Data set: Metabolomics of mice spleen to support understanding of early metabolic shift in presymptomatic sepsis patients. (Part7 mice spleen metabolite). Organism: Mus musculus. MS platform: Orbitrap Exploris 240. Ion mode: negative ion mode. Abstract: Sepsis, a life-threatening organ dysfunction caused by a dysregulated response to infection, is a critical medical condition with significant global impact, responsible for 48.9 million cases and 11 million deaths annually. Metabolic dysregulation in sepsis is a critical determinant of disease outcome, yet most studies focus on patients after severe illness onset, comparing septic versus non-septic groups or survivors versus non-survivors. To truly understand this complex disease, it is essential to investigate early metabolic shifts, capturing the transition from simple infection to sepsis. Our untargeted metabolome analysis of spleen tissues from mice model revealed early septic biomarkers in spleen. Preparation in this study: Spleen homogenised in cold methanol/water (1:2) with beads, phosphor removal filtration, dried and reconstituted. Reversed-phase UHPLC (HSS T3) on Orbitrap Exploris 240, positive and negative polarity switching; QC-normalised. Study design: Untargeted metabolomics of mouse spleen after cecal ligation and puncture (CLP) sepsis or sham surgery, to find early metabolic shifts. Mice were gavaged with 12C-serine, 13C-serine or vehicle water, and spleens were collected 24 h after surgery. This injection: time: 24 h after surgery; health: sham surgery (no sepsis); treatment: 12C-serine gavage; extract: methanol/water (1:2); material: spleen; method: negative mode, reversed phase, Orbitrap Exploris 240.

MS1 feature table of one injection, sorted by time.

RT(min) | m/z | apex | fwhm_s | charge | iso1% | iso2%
6.93 | 384.155 | 7.7e4 | 3 | - | - | -
6.93 | 360.196 | 7.7e4 | 3 | - | - | -
6.93 | 487.278 | 7.1e4 | 3 | - | - | -
6.93 | 740.326 | 6.3e4 | 3 | - | - | -
6.95 | 274.166 | 1.3e5 | 3 | - | - | -
6.95 | 713.307 | 1.0e5 | 3 | - | - | -
6.95 | 791.324 | 8.0e4 | 3 | - | - | -
6.96 | 748.847 | 4.5e5 | 4 | 2 | 94 | -
6.96 | 384.175 | 1.9e5 | 3 | - | - | -
6.96 | 333.178 | 9.3e4 | 3 | - | - | -
6.96 | 306.159 | 8.6e4 | 3 | - | - | -
6.96 | 827.882 | 8.5e4 | 3 | 2 | 85 | -
6.96 | 378.204 | 8.5e4 | 3 | - | - | -
6.96 | 427.257 | 6.4e4 | 3 | - | - | -
6.97 | 413.277 | 4.2e5 | 3 | 1 | 23 | -
6.97 | 616.311 | 1.5e5 | 3 | - | - | -
6.97 | 494.155 | 8.1e4 | 2 | - | - | -
6.97 | 88.097 | 7.3e4 | 3 | - | - | -
6.97 | 803.354 | 7.2e4 | 3 | 2 | 104 | -
6.97 | 819.323 | 7.1e4 | 5 | 2 | 95 | -
6.98 | 476.273 | 5.1e5 | 3 | 1 | 25 | -
6.98 | 272.162 | 3.2e5 | 3 | - | - | -
6.98 | 386.155 | 2.4e5 | 3 | - | - | -
6.98 | 451.250 | 2.2e5 | 3 | - | - | -
6.98 | 472.260 | 1.8e5 | 3 | 1 | 28 | -
6.98 | 211.109 | 1.0e5 | 3 | - | - | -
6.98 | 344.219 | 8.2e4 | 5 | - | - | -
6.98 | 255.135 | 7.5e4 | 3 | - | - | -
6.99 | 756.525 | 3.8e5 | 3 | 1 | 42 | -
6.99 | 498.330 | 3.3e5 | 3 | 1 | 27 | -
6.99 | 612.323 | 9.0e4 | 3 | - | - | -
6.99 | 112.988 | 6.1e4 | 9 | - | - | -
7.00 | 410.227 | 4.9e5 | 3 | 1 | 18 | -
7.00 | 171.066 | 4.6e5 | 3 | 1 | 7 | -
7.00 | 76.166 | 4.5e5 | 2 | - | - | -
7.00 | 442.165 | 3.2e5 | 3 | 1 | 24 | -
7.00 | 401.223 | 3.1e5 | 3 | 1 | 23 | -
7.00 | 478.215 | 2.8e5 | 3 | 1 | 17 | -
7.00 | 441.157 | 2.4e5 | 3 | - | - | -
7.00 | 431.128 | 1.8e5 | 3 | - | - | -
7.00 | 395.152 | 1.8e5 | 3 | - | - | -
7.00 | 468.113 | 1.6e5 | 3 | - | - | -
7.00 | 76.278 | 1.6e5 | 3 | - | - | -
7.00 | 488.170 | 1.5e5 | 3 | - | - | -
7.00 | 427.218 | 1.5e5 | 3 | - | - | -
7.00 | 478.142 | 1.5e5 | 3 | - | - | -
7.00 | 432.136 | 1.5e5 | 3 | - | - | -
7.00 | 172.098 | 1.4e5 | 3 | - | - | -
7.00 | 470.109 | 1.3e5 | 3 | - | - | -
7.00 | 398.159 | 1.2e5 | 3 | - | - | -
7.00 | 510.152 | 1.2e5 | 3 | 1 | 39 | -
7.00 | 334.177 | 1.2e5 | 3 | - | - | -
7.00 | 396.159 | 1.2e5 | 3 | - | - | -
7.00 | 487.162 | 1.1e5 | 3 | - | - | -
7.00 | 437.162 | 1.1e5 | 3 | - | - | -
7.00 | 471.168 | 9.6e4 | 3 | - | - | -
7.00 | 556.158 | 9.4e4 | 3 | - | - | -
7.00 | 76.165 | 7.3e4 | 3 | - | - | -
7.00 | 509.161 | 6.9e4 | 3 | - | - | -
7.00 | 434.133 | 6.7e4 | 3 | - | - | -
7.00 | 529.173 | 6.6e4 | 3 | - | - | -
7.00 | 318.192 | 6.5e4 | 3 | - | - | -
7.00 | 491.119 | 5.9e4 | 3 | - | - | -
7.01 | 350.151 | 1.9e5 | 3 | - | - | -
7.01 | 199.044 | 1.1e5 | 3 | - | - | -
7.01 | 127.076 | 7.5e4 | 4 | - | - | -
7.02 | 244.985 | 2.8e5 | 4 | - | - | -
7.02 | 180.989 | 1.4e5 | 3 | - | - | -
7.02 | 443.288 | 7.8e4 | 3 | - | - | -
7.02 | 257.151 | 6.9e4 | 7 | - | - | -
7.02 | 137.024 | 6.9e4 | 3 | - | - | -
7.02 | 425.164 | 6.0e4 | 3 | - | - | -
7.02 | 708.315 | 5.9e4 | 3 | - | - | -
7.03 | 376.224 | 3.0e5 | 4 | 1 | 21 | -
7.03 | 734.850 | 2.1e5 | 4 | 2 | 79 | -
7.03 | 261.134 | 1.2e5 | 3 | - | - | -
7.03 | 458.213 | 1.0e5 | 3 | - | - | -
7.03 | 303.102 | 9.8e4 | 3 | - | - | -
7.03 | 490.217 | 7.3e4 | 3 | - | - | -
7.03 | 283.167 | 6.0e4 | 3 | - | - | -
7.04 | 274.112 | 3.5e5 | 3 | 1 | 13 | -
7.04 | 374.211 | 1.2e5 | 4 | - | - | -
7.04 | 591.208 | 8.6e4 | 3 | - | - | -
7.04 | 477.215 | 7.4e4 | 3 | - | - | -
7.05 | 557.331 | 3.4e5 | 3 | 1 | 33 | -
7.05 | 273.146 | 9.1e4 | 3 | - | - | -
7.05 | 157.087 | 7.2e4 | 4 | - | - | -
7.05 | 225.008 | 5.8e4 | 5 | - | - | -
7.07 | 487.306 | 7.4e4 | 3 | - | - | -
7.07 | 182.989 | 7.1e4 | 9 | - | - | -
7.08 | 879.964 | 1.0e5 | 3 | 2 | 109 | -
7.08 | 217.108 | 9.5e4 | 3 | - | - | -
7.08 | 285.080 | 7.0e4 | 3 | - | - | -
7.09 | 356.255 | 2.7e5 | 6 | 1 | 17 | -
7.09 | 555.302 | 2.1e5 | 3 | 1 | 30 | -
7.09 | 596.292 | 1.4e5 | 3 | 1 | 28 | -
7.09 | 518.276 | 1.3e5 | 3 | 1 | 24 | 32
7.09 | 545.294 | 1.1e5 | 3 | - | - | -
7.09 | 255.087 | 9.2e4 | 3 | - | - | -
7.09 | 470.249 | 8.4e4 | 6 | - | - | -
